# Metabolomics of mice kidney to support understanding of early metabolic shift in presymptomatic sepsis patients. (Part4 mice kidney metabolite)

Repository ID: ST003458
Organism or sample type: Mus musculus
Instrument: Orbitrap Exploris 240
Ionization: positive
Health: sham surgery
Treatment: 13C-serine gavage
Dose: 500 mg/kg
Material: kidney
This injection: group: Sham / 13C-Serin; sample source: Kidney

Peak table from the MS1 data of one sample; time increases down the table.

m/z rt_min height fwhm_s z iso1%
789.651 7.21 5.8e5 5 - -
888.485 7.21 5.5e5 4 - -
619.343 7.21 5.4e5 3 2 61
888.734 7.21 5.1e5 3 - -
686.391 7.21 5.1e5 3 - -
888.609 7.21 4.6e5 3 - -
824.819 7.21 3.6e5 3 - -
117.091 7.21 2.7e5 4 - -
757.031 7.22 1.3e6 3 - -
857.986 7.22 1.2e6 3 2 64
858.237 7.22 1.1e6 4 - -
630.525 7.22 9.1e5 3 3 101
630.694 7.22 8.8e5 3 - -
686.591 7.22 8.6e5 4 - -
562.571 7.22 7.4e5 3 - -
686.791 7.22 7.2e5 3 - -
945.284 7.22 6.9e5 3 2 98
945.535 7.22 6.6e5 4 - -
857.732 7.22 6.4e5 3 1 75
757.229 7.22 6.4e5 3 - -
686.993 7.22 6.1e5 3 - -
830.456 7.22 3.9e5 6 - -
847.771 7.22 3.5e5 3 - -
757.087 7.22 3.3e5 3 3 149
273.167 7.22 3.2e5 4 - -
758.504 7.22 3.0e5 3 - -
572.326 7.22 2.9e5 3 - -
782.414 7.23 1.1e6 3 2 85
813.444 7.23 7.6e5 3 3 107
777.689 7.23 7.2e5 3 - -
562.321 7.23 5.4e5 3 2 84
771.406 7.23 4.5e5 4 - -
825.210 7.23 3.9e5 3 - -
770.087 7.23 3.7e5 4 3 114
825.465 7.23 3.4e5 3 - -
207.159 7.23 2.6e5 3 - -
463.292 7.23 2.5e5 3 - -
809.437 7.23 1.9e5 3 - -
782.613 7.24 1.6e6 3 - -
782.714 7.24 1.5e6 3 - -
